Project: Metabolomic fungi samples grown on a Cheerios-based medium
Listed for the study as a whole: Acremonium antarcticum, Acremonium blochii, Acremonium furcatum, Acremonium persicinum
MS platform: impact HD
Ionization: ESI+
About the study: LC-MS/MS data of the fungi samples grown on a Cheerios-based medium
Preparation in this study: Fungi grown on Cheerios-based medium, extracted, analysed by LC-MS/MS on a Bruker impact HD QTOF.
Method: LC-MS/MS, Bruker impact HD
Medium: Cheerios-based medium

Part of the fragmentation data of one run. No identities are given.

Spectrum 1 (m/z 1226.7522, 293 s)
256.1306 = 16.9
270.1426 = 15.7
369.2107 = 28.5
381.2502 = 23.6
383.2249 = 39.6
468.2812 = 91.4
469.2876 = 16.0
482.2964 = 100.0
483.3013 = 24.2
484.3044 = 7.7
509.3123 = 9.7
594.3665 = 12.1
608.3782 = 11.2
745.4614 = 11.0
848.5151 = 15.3
849.5208 = 10.7
862.5366 = 20.6
1075.6501 = 20.1

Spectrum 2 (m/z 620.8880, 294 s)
101.0695 = 11.1
142.0847 = 14.0
197.1276 = 24.9
228.1329 = 9.3
256.1283 = 25.8
270.1442 = 100.0
271.1469 = 14.5
296.1962 = 45.5
297.1991 = 9.2
327.2031 = 9.7
369.2133 = 35.6
383.2286 = 40.2
395.2651 = 32.2
468.2818 = 17.1
482.2972 = 16.2
523.3245 = 27.8
524.3261 = 8.7
608.3764 = 13.4

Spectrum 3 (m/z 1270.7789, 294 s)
270.1438 = 16.9
383.2278 = 34.0
384.2308 = 6.7
411.2592 = 4.9
482.2970 = 100.0
483.3000 = 25.7
484.3034 = 4.2
539.3184 = 5.8
638.3867 = 9.7
793.4830 = 4.9
892.5507 = 23.1
893.5546 = 11.5
1119.6782 = 13.0
1120.6823 = 8.2

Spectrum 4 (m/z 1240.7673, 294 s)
256.1273 = 6.3
270.1437 = 24.1
369.2125 = 35.8
370.2171 = 8.5
383.2282 = 34.5
395.2643 = 11.4
468.2810 = 100.0
469.2849 = 22.2
482.2971 = 83.4
483.2995 = 20.9
523.3229 = 13.1
608.3759 = 11.8
622.3945 = 12.3
862.5383 = 14.9
863.5426 = 6.8
876.5554 = 11.1
1089.6692 = 20.6
1090.6707 = 13.3

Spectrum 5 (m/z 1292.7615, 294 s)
214.1476 = 0.5
237.1113 = 0.9
383.2289 = 1.8
384.2307 = 1.1
482.2998 = 3.2
483.3051 = 3.2
539.2985 = 0.6
654.8686 = 2.7
655.3667 = 3.0
655.8660 = 0.6
662.8597 = 0.8
663.3665 = 0.8
694.4118 = 0.6
892.5530 = 2.2
893.5528 = 0.9
1119.6890 = 0.6
1120.6663 = 0.9
1292.7603 = 100.0

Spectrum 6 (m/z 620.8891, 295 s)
101.0699 = 13.0
142.0850 = 11.7
169.1322 = 10.0
197.1275 = 28.0
256.1287 = 35.3
270.1442 = 100.0
271.1478 = 15.9
296.1964 = 44.4
327.2035 = 9.1
369.2136 = 23.6
383.2292 = 54.5
384.2321 = 11.9
395.2654 = 33.7
468.2827 = 11.0
482.2976 = 28.5
523.3248 = 27.4
524.3262 = 8.9
608.3778 = 19.4

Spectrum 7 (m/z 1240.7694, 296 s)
256.1288 = 5.9
270.1439 = 16.9
369.2134 = 15.7
383.2287 = 35.8
384.2315 = 7.3
395.2661 = 9.0
468.2817 = 43.8
469.2855 = 10.9
482.2979 = 100.0
483.3004 = 24.6
523.3244 = 10.6
608.3776 = 15.3
622.3932 = 6.4
862.5421 = 6.4
876.5574 = 13.5
877.5590 = 6.9
1089.6700 = 15.3
1090.6741 = 10.8

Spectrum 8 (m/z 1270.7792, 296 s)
270.1439 = 21.6
312.1932 = 5.0
383.2285 = 46.7
384.2322 = 6.3
411.2584 = 7.6
482.2974 = 100.0
483.2975 = 31.1
484.3004 = 5.4
539.3223 = 10.4
638.3860 = 9.1
639.3866 = 4.7
793.4841 = 6.8
794.4835 = 4.1
892.5532 = 28.6
893.5561 = 14.6
1119.6884 = 11.6
1120.6843 = 6.3

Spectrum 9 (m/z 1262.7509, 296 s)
123.0746 = 0.6
369.1964 = 0.6
377.3223 = 0.6
383.2355 = 1.2
468.2760 = 0.9
469.2883 = 1.1
482.2974 = 1.8
483.2993 = 0.7
608.3657 = 1.0
639.8672 = 1.2
640.3696 = 1.6
640.8679 = 0.6
648.3707 = 0.6
713.3374 = 0.6
876.5494 = 0.6
877.5598 = 0.6
1090.6711 = 0.7
1262.7534 = 100.0

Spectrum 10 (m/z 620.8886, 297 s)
101.0695 = 18.2
169.1324 = 15.1
197.1274 = 46.1
256.1282 = 100.0
257.1311 = 14.7
270.1443 = 95.5
271.1467 = 16.1
296.1967 = 69.6
297.1998 = 16.0
369.2137 = 47.4
383.2296 = 44.9
384.2309 = 12.9
395.2658 = 43.5
396.2672 = 13.9
468.2809 = 22.4
482.2966 = 21.8
523.3243 = 33.6
608.3774 = 16.5

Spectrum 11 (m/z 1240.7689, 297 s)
256.1290 = 20.1
270.1455 = 22.8
369.2135 = 33.0
383.2295 = 37.7
384.2318 = 12.3
395.2657 = 12.4
468.2827 = 99.7
469.2832 = 20.2
482.2978 = 100.0
483.3004 = 29.3
523.3259 = 14.1
608.3781 = 19.7
609.3748 = 9.7
622.3956 = 15.1
862.5394 = 18.2
876.5491 = 13.6
1089.6696 = 16.8
1090.6654 = 13.3

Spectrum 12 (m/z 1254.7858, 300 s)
270.1449 = 14.6
383.2279 = 38.0
384.2318 = 9.6
395.2627 = 6.6
482.2974 = 100.0
483.3010 = 27.6
523.3225 = 6.6
622.3912 = 17.0
623.3967 = 5.5
773.4926 = 5.4
876.5587 = 13.6
877.5599 = 7.0
1103.6887 = 9.6
1104.6947 = 5.7

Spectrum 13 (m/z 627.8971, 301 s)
101.0694 = 9.3
142.0842 = 11.9
197.1277 = 20.5
228.1330 = 6.9
270.1437 = 100.0
271.1472 = 13.6
296.1960 = 35.7
297.1984 = 6.1
327.2029 = 6.3
383.2289 = 50.7
384.2329 = 11.9
395.2644 = 23.0
482.2976 = 26.2
483.3013 = 8.9
523.3260 = 23.4
524.3293 = 7.9
622.3918 = 21.4
623.3968 = 8.4

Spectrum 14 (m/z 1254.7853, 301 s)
270.1437 = 14.5
383.2284 = 31.4
384.2311 = 6.9
395.2644 = 6.4
482.2975 = 100.0
483.3001 = 26.9
484.3027 = 4.8
523.3247 = 8.0
622.3928 = 13.5
623.3964 = 5.0
773.4953 = 5.1
876.5562 = 16.0
877.5586 = 7.7
1103.6836 = 12.3
1104.6869 = 8.5

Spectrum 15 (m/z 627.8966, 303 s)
101.0696 = 10.7
142.0852 = 13.5
169.1315 = 7.2
197.1273 = 22.5
270.1443 = 100.0
271.1472 = 12.8
296.1960 = 38.6
297.1988 = 6.6
327.2027 = 7.8
383.2284 = 44.6
384.2315 = 11.2
395.2652 = 25.6
396.2672 = 6.7
482.2977 = 21.6
523.3243 = 22.5
524.3277 = 7.0
622.3944 = 14.6
623.3957 = 7.0

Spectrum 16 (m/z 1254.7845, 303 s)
270.1439 = 21.6
383.2286 = 40.3
384.2312 = 8.5
395.2656 = 9.1
482.2971 = 100.0
483.3013 = 27.8
484.3026 = 5.3
523.3223 = 7.4
622.3941 = 16.7
623.3949 = 4.5
773.4934 = 5.8
876.5571 = 15.8
877.5620 = 7.0
1103.6858 = 9.8
1104.6926 = 7.7

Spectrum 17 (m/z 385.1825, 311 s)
106.0641 = 40.2
107.0668 = 4.8
121.0640 = 8.2
123.0397 = 8.2
132.0444 = 11.7
137.0966 = 4.3
150.0538 = 100.0
151.0571 = 10.8
192.1028 = 5.6
255.1186 = 10.6

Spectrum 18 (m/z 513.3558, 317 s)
107.0831 = 2.8
111.0768 = 2.5
123.0392 = 5.4
123.0784 = 4.0
123.1151 = 3.1
195.1014 = 2.5
197.0766 = 2.7
209.0791 = 3.1
237.1071 = 3.9
267.1218 = 3.6
269.1346 = 2.3
293.1712 = 19.6
323.1463 = 2.3
377.3188 = 2.3
378.3180 = 2.5
510.1432 = 2.4
511.3422 = 3.6
513.3552 = 100.0

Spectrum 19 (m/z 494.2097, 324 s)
105.0681 = 58.7
106.0756 = 5.3
109.0647 = 6.1
121.0620 = 4.9
123.0411 = 6.6
123.0787 = 6.8
193.0835 = 10.0
209.0774 = 6.8
265.1049 = 5.5
295.1128 = 5.8
406.1927 = 100.0
407.1974 = 42.3
408.1894 = 33.8
409.1833 = 8.0
452.2025 = 6.2
491.3335 = 7.8
492.3040 = 7.7
494.2144 = 9.2

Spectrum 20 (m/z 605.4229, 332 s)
95.0851 = 9.7
97.0638 = 9.0
123.0404 = 18.2
137.0568 = 19.5
151.0717 = 7.6
181.0844 = 10.5
193.0816 = 9.1
197.0769 = 11.7
209.0766 = 12.8
251.1251 = 9.9
255.1173 = 12.1
267.1148 = 7.2
329.1553 = 10.4
341.1564 = 7.4
343.1660 = 8.5
603.3115 = 8.7
603.3913 = 8.3
605.4229 = 100.0

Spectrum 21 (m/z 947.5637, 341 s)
217.1940 = 15.4
228.0856 = 7.1
243.2099 = 8.1
255.2100 = 5.1
258.0970 = 5.3
456.2745 = 100.0
457.2779 = 29.4
458.2811 = 5.5
474.2856 = 77.2
475.2888 = 22.7
476.2906 = 4.3

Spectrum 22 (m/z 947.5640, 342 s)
215.1779 = 9.1
217.1924 = 12.1
228.0859 = 7.9
243.2098 = 11.9
247.2405 = 4.5
255.2094 = 6.6
258.0974 = 6.3
360.1796 = 4.2
456.2733 = 100.0
457.2747 = 29.5
474.2840 = 80.6
475.2885 = 18.5
476.2922 = 4.3

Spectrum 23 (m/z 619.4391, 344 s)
121.0606 = 1.5
123.0408 = 2.0
123.0788 = 1.5
181.0816 = 1.1
197.0755 = 2.0
209.0754 = 1.2
255.1201 = 1.4
267.1169 = 1.3
271.1118 = 1.1
281.1001 = 1.1
283.1143 = 1.3
329.1544 = 1.4
393.9704 = 2.6
455.9952 = 1.3
477.9938 = 2.1
540.0056 = 4.4
558.0116 = 2.1
619.4387 = 100.0

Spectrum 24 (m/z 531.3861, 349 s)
97.0634 = 6.4
109.0646 = 4.2
123.0407 = 7.1
123.0786 = 7.2
137.0572 = 7.9
164.0789 = 4.4
181.0816 = 11.6
193.0844 = 4.6
195.0977 = 9.7
197.0774 = 6.8
207.1004 = 5.6
209.0771 = 4.4
237.1085 = 4.7
255.1138 = 5.6
267.1177 = 4.7
311.1416 = 3.7
529.3588 = 3.9
531.3851 = 100.0

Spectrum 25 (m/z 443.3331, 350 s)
121.0630 = 2.6
123.0391 = 6.9
123.0777 = 5.9
137.0538 = 4.9
181.0815 = 9.7
183.0607 = 2.6
193.0802 = 3.5
197.0759 = 3.7
209.0756 = 2.7
223.0917 = 3.9
237.1467 = 2.6
255.1165 = 4.0
283.1200 = 3.4
380.3876 = 8.1
381.3966 = 3.1
425.3105 = 4.3
441.2058 = 2.7
443.3318 = 100.0

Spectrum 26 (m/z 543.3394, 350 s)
123.0397 = 11.7
123.0778 = 6.5
179.1031 = 7.0
181.0832 = 11.6
193.0833 = 6.5
195.0999 = 8.8
197.0787 = 10.1
209.0773 = 12.3
223.0921 = 6.0
237.1080 = 14.6
267.1185 = 7.2
281.1331 = 7.2
325.1592 = 5.8
407.2387 = 78.6
408.2479 = 13.9
487.2748 = 8.1
541.2888 = 6.1
543.3403 = 100.0

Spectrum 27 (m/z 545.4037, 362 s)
123.0399 = 20.1
123.0794 = 7.3
137.0566 = 6.8
181.0820 = 17.9
195.1034 = 5.6
197.0770 = 8.8
209.0795 = 15.1
211.0945 = 6.5
237.1113 = 7.9
239.0885 = 6.2
253.1051 = 6.5
253.1404 = 5.8
255.1167 = 9.5
269.1367 = 7.1
283.1152 = 11.0
325.1623 = 5.4
543.2709 = 5.7
545.4016 = 100.0

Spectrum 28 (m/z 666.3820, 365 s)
123.0398 = 10.3
137.0568 = 7.7
151.0717 = 8.8
179.0678 = 5.8
181.0818 = 6.5
209.0771 = 6.3
237.1103 = 5.4
251.1232 = 5.6
266.1492 = 7.3
280.1654 = 7.1
295.1502 = 25.6
309.1661 = 11.4
325.1683 = 5.5
365.1947 = 5.6
407.2409 = 100.0
408.2443 = 30.6
423.2369 = 7.3
663.4581 = 6.5

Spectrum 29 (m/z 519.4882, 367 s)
81.0707 = 6.3
95.0813 = 5.0
123.0399 = 6.6
123.1150 = 72.3
124.1202 = 10.8
182.1167 = 5.5
197.0760 = 5.6
209.0824 = 5.4
255.1171 = 10.7
279.1214 = 5.9
335.1853 = 5.2
380.3517 = 15.4
418.4077 = 8.0
446.3978 = 91.7
447.4017 = 25.8
517.3830 = 28.2
517.4817 = 6.5
519.4901 = 100.0

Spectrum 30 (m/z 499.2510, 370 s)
113.0571 = 42.5
123.0404 = 100.0
123.0792 = 73.0
179.0675 = 72.4
179.1027 = 65.3
181.0809 = 69.9
183.0617 = 62.1
193.0851 = 36.8
195.0989 = 47.5
209.0740 = 45.2
223.0936 = 60.3
235.1292 = 37.5
237.1089 = 92.7
251.0847 = 39.5
253.1035 = 58.7
255.1193 = 53.4
497.2714 = 43.4
497.3619 = 63.2

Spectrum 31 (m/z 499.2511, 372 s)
97.0602 = 19.5
121.0614 = 23.1
123.0408 = 100.0
123.0776 = 36.2
137.0559 = 24.7
181.0832 = 50.6
193.0823 = 29.3
197.0781 = 25.2
209.0783 = 28.0
235.1326 = 26.0
237.1104 = 42.3
251.1292 = 28.4
255.1202 = 22.4
267.1198 = 25.3
309.1657 = 22.3
497.2250 = 19.1
497.2666 = 26.2
499.2483 = 18.9

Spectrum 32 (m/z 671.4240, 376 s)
123.0404 = 8.1
137.0546 = 3.9
151.0711 = 3.4
181.0828 = 4.1
209.0775 = 3.4
237.1085 = 2.2
253.1026 = 2.8
255.1204 = 3.2
295.1496 = 3.1
329.1547 = 2.7
360.2130 = 52.6
361.2159 = 11.7
407.2396 = 50.2
408.2433 = 11.4
615.3571 = 3.8
669.4139 = 3.2
671.4243 = 100.0

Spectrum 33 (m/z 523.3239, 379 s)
465.2441 = 8.9
521.3080 = 100.0
523.3196 = 14.6

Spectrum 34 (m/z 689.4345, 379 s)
123.0408 = 2.8
137.0558 = 1.4
181.0851 = 1.1
195.0975 = 1.4
197.0769 = 1.8
209.0793 = 1.9
235.1324 = 1.2
237.1067 = 1.4
255.1188 = 2.3
267.1182 = 1.3
283.1148 = 1.1
311.1453 = 1.6
329.1550 = 2.5
517.3265 = 2.9
518.3256 = 2.2
633.3750 = 5.8
634.3772 = 1.9
689.4343 = 100.0

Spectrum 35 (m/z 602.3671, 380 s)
123.0406 = 1.5
137.0568 = 1.0
151.0712 = 0.9
209.0759 = 0.9
223.0920 = 0.8
251.1077 = 1.2
255.1175 = 1.0
329.1542 = 1.4
428.2387 = 1.1
472.2283 = 1.0
474.2382 = 0.8
490.2419 = 1.6
502.3151 = 1.4
528.2928 = 1.2
546.3057 = 12.6
547.3065 = 3.7
548.3153 = 3.7
602.3669 = 100.0

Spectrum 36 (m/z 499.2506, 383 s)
123.0407 = 100.0
123.0799 = 30.9
137.0545 = 56.7
179.0657 = 62.6
181.0821 = 72.8
195.0990 = 53.1
197.0755 = 50.4
209.0788 = 54.7
221.1160 = 37.6
235.1310 = 32.3
237.1125 = 48.3
251.1223 = 34.9
255.1171 = 73.2
267.1208 = 30.3
295.1455 = 31.3
369.1870 = 29.5
497.2704 = 45.9
497.3589 = 50.7

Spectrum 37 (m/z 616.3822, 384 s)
121.0600 = 0.8
123.0394 = 1.8
137.0551 = 1.2
169.0439 = 0.7
181.0825 = 1.5
195.0968 = 1.0
197.0774 = 0.9
209.0760 = 0.9
255.1213 = 0.8
313.1609 = 0.7
329.1556 = 0.9
336.1439 = 0.8
486.2467 = 0.9
560.3195 = 9.0
561.3216 = 3.2
562.3331 = 5.1
563.3342 = 1.2
616.3823 = 100.0

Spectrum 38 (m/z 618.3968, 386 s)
123.0405 = 15.9
137.0559 = 14.1
181.0841 = 8.5
195.0999 = 8.9
197.0772 = 14.6
209.0781 = 10.5
279.1563 = 7.7
313.1581 = 9.1
327.1347 = 7.0
329.1546 = 13.9
369.1722 = 6.9
540.0005 = 8.1
560.3167 = 12.1
562.3310 = 12.0
615.4589 = 8.2
616.3823 = 97.6
616.4630 = 10.0
618.3972 = 100.0

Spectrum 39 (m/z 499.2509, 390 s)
121.0603 = 20.7
123.0396 = 78.3
123.0787 = 26.5
137.0567 = 43.7
165.0495 = 32.4
179.0681 = 51.7
181.0826 = 100.0
195.0952 = 26.5
197.0805 = 26.3
209.0780 = 27.5
223.0944 = 26.5
237.1099 = 47.4
253.1089 = 29.8
253.1394 = 25.2
255.1214 = 35.0
295.1517 = 52.9
309.1659 = 21.3
497.2762 = 43.4

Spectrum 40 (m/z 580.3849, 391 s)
202.1211 = 7.9
228.1000 = 6.8
246.1116 = 5.0
274.1044 = 6.5
302.1742 = 25.9
303.1783 = 4.8
306.1686 = 4.5
330.1681 = 19.4
348.1805 = 12.2
362.2325 = 18.9
376.2503 = 8.7
404.2436 = 29.9
405.2491 = 8.9
422.2553 = 4.7
478.3178 = 25.0
479.3183 = 6.0
524.3193 = 7.9
580.3856 = 100.0

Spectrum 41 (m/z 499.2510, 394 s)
121.0629 = 27.7
123.0397 = 100.0
137.0580 = 50.0
163.0702 = 25.8
164.0782 = 32.6
179.0664 = 33.1
181.0826 = 78.9
193.0835 = 48.5
209.0777 = 49.8
235.1297 = 24.0
237.1082 = 57.0
251.1243 = 37.7
253.1388 = 41.3
255.1192 = 54.9
295.1520 = 31.4
307.1546 = 26.2
497.2308 = 38.3
499.2554 = 27.2

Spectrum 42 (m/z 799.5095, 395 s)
123.0405 = 2.6
137.0556 = 2.6
181.0827 = 2.7
184.0711 = 3.6
195.0980 = 2.7
237.1078 = 2.5
253.1037 = 2.7
279.1567 = 12.3
280.1587 = 2.3
360.2175 = 3.5
407.2403 = 21.0
408.2416 = 4.4
488.2996 = 14.5
489.3027 = 3.5
663.4076 = 18.9
664.4122 = 6.7
797.4966 = 2.3
799.5090 = 100.0

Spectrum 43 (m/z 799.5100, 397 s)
123.0402 = 5.3
137.0549 = 4.8
151.0717 = 3.5
181.0849 = 3.6
184.0714 = 3.7
209.0748 = 2.4
219.1225 = 2.9
237.1104 = 2.6
253.0993 = 2.4
267.1192 = 2.8
407.2404 = 46.7
408.2444 = 11.1
488.2985 = 34.7
489.2995 = 9.7
578.3489 = 4.0
663.4075 = 16.8
664.4132 = 4.7
799.5090 = 100.0

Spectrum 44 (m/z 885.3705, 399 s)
91.0530 = 6.7
119.0842 = 58.0
120.0872 = 6.1
377.0537 = 9.9
455.1035 = 7.7
495.1350 = 7.1
571.1649 = 8.6
649.2145 = 25.0
650.2170 = 9.9
689.2435 = 29.6
690.2462 = 12.3
729.2739 = 7.2
767.2905 = 55.9
768.2947 = 26.6
769.2988 = 6.0
807.3239 = 39.6
808.3268 = 20.3
885.3707 = 100.0

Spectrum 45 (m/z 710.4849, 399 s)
256.1330 = 25.2
284.1273 = 99.9
286.1426 = 40.8
302.1386 = 70.8
304.1516 = 20.3
312.1247 = 34.5
314.1393 = 25.0
330.1335 = 100.0
331.1341 = 21.5
348.1440 = 60.1
358.1287 = 24.3
358.2013 = 33.3
374.1232 = 41.3
376.1392 = 93.1
377.1411 = 26.0
386.1972 = 60.9
387.1993 = 20.9
404.2067 = 32.2

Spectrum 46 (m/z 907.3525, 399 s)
123.0404 = 2.8
137.0555 = 1.3
181.0855 = 1.6
197.0769 = 1.2
237.1127 = 1.0
255.1199 = 1.2
267.1188 = 1.1
269.1365 = 0.9
329.1583 = 0.9
397.1815 = 0.9
407.2372 = 1.3
443.2225 = 0.9
459.2202 = 1.0
488.2949 = 0.8
515.2012 = 0.8
651.4097 = 4.4
652.4124 = 1.7
907.3517 = 100.0

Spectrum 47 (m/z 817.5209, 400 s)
123.0410 = 2.5
137.0545 = 1.3
181.0821 = 1.4
195.0962 = 1.4
197.0793 = 1.2
209.0780 = 1.7
211.0933 = 1.1
237.1086 = 1.4
251.1247 = 1.1
253.1042 = 1.2
253.1410 = 1.1
255.1193 = 1.0
385.1822 = 1.5
455.2253 = 1.0
761.4569 = 2.5
762.4627 = 1.3
815.5352 = 1.0
817.5198 = 100.0

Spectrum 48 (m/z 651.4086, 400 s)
123.0409 = 3.0
279.1544 = 3.7
329.1569 = 1.5
521.2709 = 1.7
593.3279 = 4.4
595.3469 = 7.5
596.3461 = 2.7
649.3937 = 37.0
651.4098 = 100.0

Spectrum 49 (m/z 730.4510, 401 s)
123.0399 = 3.4
137.0557 = 3.7
181.0818 = 2.5
193.0839 = 2.2
195.0990 = 1.8
197.0792 = 2.2
209.0752 = 2.0
223.0950 = 2.1
237.1060 = 2.1
255.1181 = 3.5
279.1575 = 3.9
329.1576 = 2.3
387.1981 = 2.3
674.3894 = 6.2
675.3915 = 2.1
676.4017 = 5.0
677.4072 = 1.9
730.4514 = 100.0

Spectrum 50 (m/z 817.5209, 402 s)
123.0406 = 22.7
137.0557 = 12.7
138.0612 = 6.5
181.0825 = 7.8
193.0807 = 6.0
195.0996 = 14.0
197.0788 = 7.2
209.0818 = 7.7
223.0964 = 6.1
237.1078 = 13.9
255.1180 = 13.7
267.1184 = 8.1
295.1519 = 9.1
311.1435 = 7.7
385.1776 = 9.4
401.1748 = 6.4
814.5273 = 9.3
817.5197 = 100.0

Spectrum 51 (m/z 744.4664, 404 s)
123.0406 = 1.8
137.0560 = 1.1
181.0826 = 1.5
195.0952 = 1.3
197.0780 = 1.3
237.1106 = 0.9
253.1039 = 0.9
253.1403 = 1.0
255.1192 = 1.1
306.2784 = 0.9
329.1568 = 0.9
385.1832 = 1.3
616.3434 = 1.0
688.4022 = 6.5
689.4113 = 1.5
690.4201 = 5.1
691.4204 = 2.1
744.4658 = 100.0

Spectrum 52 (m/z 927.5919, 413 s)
123.0408 = 1.9
137.0566 = 1.7
151.0721 = 2.8
181.0810 = 2.5
209.0776 = 1.6
219.1219 = 6.1
266.1483 = 3.0
279.1537 = 3.4
347.2083 = 2.1
360.2137 = 1.4
407.2402 = 18.2
408.2418 = 3.4
501.2245 = 1.6
616.3832 = 14.7
617.3867 = 5.7
663.4109 = 5.0
925.6097 = 1.8
927.5933 = 100.0

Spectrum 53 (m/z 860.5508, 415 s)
804.4873 = 2.8
805.4901 = 1.2
858.5360 = 7.0
860.5504 = 100.0

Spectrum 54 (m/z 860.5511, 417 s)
804.4881 = 3.1
805.4890 = 1.0
858.5363 = 19.8
860.5511 = 100.0

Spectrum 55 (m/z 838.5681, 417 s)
310.1411 = 13.3
338.1377 = 23.8
356.1497 = 37.8
374.1599 = 24.6
384.1436 = 57.2
385.1447 = 15.8
402.1551 = 100.0
403.1569 = 25.2
412.2105 = 18.7
420.1638 = 38.2
430.1478 = 19.5
440.2056 = 22.4
448.1595 = 44.8
458.2178 = 47.2
504.2242 = 19.2
514.2783 = 30.2
515.2809 = 12.6
588.3510 = 13.0

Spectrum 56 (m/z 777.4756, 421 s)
123.0395 = 1.6
181.0831 = 0.7
195.0990 = 0.8
197.0760 = 0.9
209.0762 = 0.8
255.1174 = 0.9
279.1583 = 1.3
329.1562 = 1.0
415.1967 = 0.9
433.2237 = 0.6
459.2151 = 0.7
649.3555 = 0.7
665.3519 = 0.7
721.4120 = 5.1
722.4217 = 1.8
723.4321 = 3.6
724.4294 = 1.0
777.4757 = 100.0

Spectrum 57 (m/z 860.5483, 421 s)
123.0393 = 5.4
137.0569 = 4.1
181.0841 = 4.3
195.0966 = 3.3
197.0784 = 2.6
209.0786 = 4.6
237.1076 = 5.7
253.1049 = 2.6
255.1193 = 3.0
269.1362 = 3.5
279.1580 = 2.8
309.1611 = 2.8
369.1886 = 3.8
399.1936 = 3.2
427.2296 = 2.6
804.4896 = 3.3
858.5313 = 15.9
860.5483 = 100.0

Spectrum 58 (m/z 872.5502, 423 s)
123.0399 = 1.8
137.0556 = 1.4
181.0793 = 0.9
195.0985 = 0.6
197.0773 = 1.1
209.0774 = 1.3
223.0906 = 0.8
237.1064 = 0.8
267.1168 = 0.8
295.1521 = 0.9
325.1605 = 0.9
441.2049 = 0.8
443.2233 = 1.0
816.4891 = 2.9
817.4916 = 1.3
818.5028 = 2.7
819.5034 = 0.8
872.5504 = 100.0

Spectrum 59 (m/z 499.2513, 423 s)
123.0397 = 100.0
137.0571 = 77.2
138.0631 = 27.9
181.0818 = 69.2
183.0612 = 28.7
195.0961 = 58.3
209.0771 = 48.8
221.1145 = 32.5
223.0940 = 40.1
235.1295 = 37.5
237.1095 = 86.5
251.1251 = 32.0
253.1030 = 33.1
253.1406 = 27.0
255.1182 = 69.5
267.1187 = 30.8
295.1520 = 31.0
499.2524 = 36.6

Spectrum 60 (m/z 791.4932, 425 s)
661.3562 = 0.8
735.4294 = 4.0
736.4337 = 1.7
791.4933 = 100.0

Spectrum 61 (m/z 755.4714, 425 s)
123.0400 = 3.3
137.0562 = 1.5
181.0808 = 1.3
193.0804 = 1.5
195.0989 = 2.3
209.0765 = 2.5
223.0905 = 1.7
237.1097 = 1.3
255.1204 = 2.0
307.1494 = 1.4
311.1489 = 1.6
329.1560 = 1.5
385.1824 = 1.7
399.2025 = 1.2
405.2270 = 1.6
699.4097 = 4.2
753.4579 = 1.8
755.4721 = 100.0

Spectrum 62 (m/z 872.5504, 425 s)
123.0423 = 3.1
137.0564 = 2.9
181.0854 = 4.5
195.0985 = 5.3
197.0748 = 3.9
221.1143 = 3.5
237.1087 = 5.7
253.1053 = 4.1
253.1425 = 2.9
255.1212 = 3.6
267.1200 = 3.5
269.1323 = 3.0
311.1465 = 4.9
325.1604 = 3.3
397.1859 = 2.8
441.2122 = 2.8
791.4981 = 5.9
872.5520 = 100.0

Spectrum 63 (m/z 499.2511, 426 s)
121.0621 = 42.4
123.0399 = 89.3
137.0565 = 69.8
163.0727 = 45.1
179.0682 = 72.4
179.1038 = 42.8
181.0831 = 100.0
195.0975 = 94.5
197.0759 = 62.7
209.0777 = 45.7
223.0937 = 45.1
237.1069 = 58.2
255.1192 = 78.2
267.1177 = 49.2
295.1504 = 76.6
309.1680 = 34.4
325.1619 = 40.5
369.1861 = 36.4

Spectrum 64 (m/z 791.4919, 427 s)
661.3499 = 0.6
735.4290 = 5.0
736.4323 = 1.9
737.4355 = 0.5
791.4918 = 100.0

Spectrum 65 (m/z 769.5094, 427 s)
269.0799 = 24.7
287.0916 = 28.2
305.1010 = 17.4
315.0855 = 61.1
317.1002 = 15.2
333.0965 = 100.0
334.1010 = 16.5
343.1523 = 20.7
351.1061 = 53.2
361.0891 = 19.7
361.1639 = 14.6
371.1485 = 30.8
379.1010 = 52.4
389.1601 = 61.1
435.1646 = 17.1
445.2212 = 54.6
463.2327 = 18.9
767.4717 = 14.7

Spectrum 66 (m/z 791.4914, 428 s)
661.3550 = 0.9
735.4274 = 4.2
736.4297 = 1.8
791.4913 = 100.0

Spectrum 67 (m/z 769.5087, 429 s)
241.0837 = 20.1
269.0795 = 100.0
270.0838 = 14.5
287.0909 = 14.4
315.0855 = 13.5
315.1576 = 18.5
333.0963 = 8.9
343.1530 = 51.8
344.1572 = 15.6
361.1630 = 20.2
371.1474 = 27.7
389.1581 = 13.2
389.2303 = 12.1
417.2249 = 53.5
418.2297 = 15.3
445.2211 = 31.2
491.2993 = 23.5
519.2943 = 24.3

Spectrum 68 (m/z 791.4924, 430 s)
123.0407 = 0.7
137.0547 = 0.7
197.0760 = 0.6
661.3559 = 0.9
679.3676 = 0.6
735.4274 = 5.0
736.4330 = 2.1
737.4414 = 0.8
791.4924 = 100.0

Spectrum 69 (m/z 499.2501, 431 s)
121.0614 = 48.5
123.0407 = 100.0
137.0560 = 35.4
177.0854 = 21.3
179.0629 = 26.9
181.0826 = 44.9
193.0833 = 22.3
195.0985 = 33.9
209.0775 = 43.8
221.1156 = 22.7
223.0903 = 28.9
237.1078 = 48.0
251.1267 = 19.5
253.1054 = 26.0
255.1208 = 41.6
295.1548 = 27.2
309.1670 = 22.8
499.2548 = 21.4

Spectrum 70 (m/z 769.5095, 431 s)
123.0402 = 36.8
137.0570 = 20.3
179.0694 = 23.1
183.0612 = 18.3
195.0971 = 21.4
209.0776 = 38.1
223.0930 = 32.0
237.1080 = 33.4
269.0791 = 30.9
295.1457 = 25.6
343.1568 = 23.4
369.1878 = 21.6
385.1869 = 19.8
409.2130 = 17.9
417.2270 = 19.7
445.2206 = 20.4
766.5178 = 73.5
767.4712 = 100.0

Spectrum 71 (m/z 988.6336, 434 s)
137.0563 = 0.6
209.0774 = 0.7
932.5690 = 1.0
933.5805 = 0.6
986.6194 = 8.6
988.6348 = 100.0

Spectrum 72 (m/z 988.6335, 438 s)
123.0394 = 3.2
986.6182 = 54.5
988.6339 = 100.0

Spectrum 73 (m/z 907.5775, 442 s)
123.0408 = 2.4
137.0549 = 2.1
181.0826 = 1.2
193.0809 = 1.0
195.0981 = 1.6
197.0752 = 1.5
209.0790 = 2.0
223.0912 = 0.9
237.1101 = 1.3
251.1217 = 1.0
267.1208 = 1.2
443.2255 = 1.3
473.2355 = 1.1
849.4923 = 1.1
850.5056 = 1.0
851.5199 = 2.0
905.5620 = 19.0
907.5774 = 100.0

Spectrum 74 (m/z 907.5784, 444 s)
123.0405 = 1.2
137.0578 = 1.2
181.0833 = 1.6
195.0979 = 1.1
197.0782 = 0.9
209.0769 = 1.0
223.0915 = 1.0
237.1062 = 0.9
267.1176 = 0.9
283.1206 = 1.0
425.2182 = 0.9
459.2195 = 1.2
471.2217 = 1.1
515.2488 = 0.9
517.2569 = 1.0
851.5079 = 1.8
905.5646 = 6.3
907.5786 = 100.0
